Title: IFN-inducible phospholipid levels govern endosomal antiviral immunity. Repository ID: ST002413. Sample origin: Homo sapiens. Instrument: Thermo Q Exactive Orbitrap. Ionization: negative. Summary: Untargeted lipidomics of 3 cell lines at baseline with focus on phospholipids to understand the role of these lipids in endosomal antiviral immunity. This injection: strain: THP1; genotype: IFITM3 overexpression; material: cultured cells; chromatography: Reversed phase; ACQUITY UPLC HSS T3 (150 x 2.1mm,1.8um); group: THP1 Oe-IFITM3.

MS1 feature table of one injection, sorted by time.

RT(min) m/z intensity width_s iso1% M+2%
15.55 347.041 2.3e4 15 - -
15.55 358.871 1.4e4 15 - -
15.55 350.947 1.1e4 16 - -
15.55 166.975 1.1e4 10 - -
15.55 328.881 7.9e3 12 - -
15.55 340.860 5.5e3 17 - -
15.56 216.929 2.4e4 32 - -
15.56 342.897 1.9e4 36 - -
15.56 478.830 7.1e3 9 - -
15.57 424.901 1.0e4 38 - -
15.57 380.936 7.3e3 27 - -
15.57 344.901 6.5e3 11 - -
15.57 440.874 6.3e3 22 - -
15.60 227.042 1.2e4 17 - -
15.61 255.248 5.1e3 22 - -
15.63 484.838 5.8e3 18 - -
15.65 469.031 4.9e3 17 - -
15.71 150.067 1.2e4 16 - -
15.73 181.009 7.2e3 54 - -
15.74 462.857 5.4e3 32 - -
15.78 150.067 1.6e4 4 - -
15.78 285.934 8.2e3 29 - -
15.79 345.017 4.5e3 27 - -
15.81 340.918 4.9e3 52 - -
15.83 220.110 6.1e3 6 - -
15.83 248.141 4.7e3 7 - -
15.84 367.937 6.0e3 23 - -
15.85 304.941 7.3e3 19 - -
15.86 211.064 6.2e3 73 - -
15.87 150.067 1.7e4 9 - -
15.88 197.082 6.1e3 22 - -
15.92 287.046 1.7e4 34 - -
15.92 243.954 5.9e3 34 - -
15.93 210.067 5.6e3 21 - -
15.94 484.838 4.7e3 6 - -
15.95 358.946 4.5e3 9 - -
15.97 208.109 4.6e3 9 - -
16.01 150.067 1.7e4 6 - -
16.01 181.947 1.2e4 52 - -
16.01 154.062 5.8e3 40 - -
16.02 164.083 1.8e4 26 - -
16.04 301.907 4.8e3 24 - -
16.05 270.944 5.4e3 26 - -
16.05 352.947 5.0e3 41 - -
16.06 311.170 4.7e3 14 - -
16.07 204.971 7.5e3 47 - -
16.07 225.114 4.7e3 4 - -
16.09 258.914 8.9e3 45 - -
16.09 410.989 4.8e3 40 - -
16.10 310.936 4.9e3 18 - -
16.11 469.031 5.0e3 15 - -
16.11 188.083 4.7e3 22 - -
16.12 241.120 4.7e3 31 - -
16.16 274.888 4.5e3 39 - -
16.18 158.893 1.9e4 6 - -
16.21 150.067 2.0e4 11 - -
16.22 153.103 1.5e4 60 - -
16.22 271.086 4.9e3 73 - -
16.22 224.141 4.6e3 7 - -
16.23 270.088 5.0e3 42 - -
16.24 311.170 6.1e3 6 - -
16.26 255.247 4.8e3 8 - -
16.29 325.186 6.2e3 5 - -
16.30 158.893 1.4e4 4 - -
16.34 158.893 1.6e4 8 - -
16.34 216.125 5.1e3 11 - -
16.34 1265.984 5.1e3 9 - -
16.36 253.146 5.2e3 22 - -
16.37 255.248 4.9e3 3 - -
16.47 158.893 1.2e4 2 - -
16.48 236.105 4.6e3 15 - -
16.56 1265.983 4.6e3 10 - -
16.60 221.082 4.7e3 25 - -
16.66 150.067 2.0e4 37 - -
16.68 339.328 4.5e3 4 - -
16.89 150.067 1.8e4 3 - -
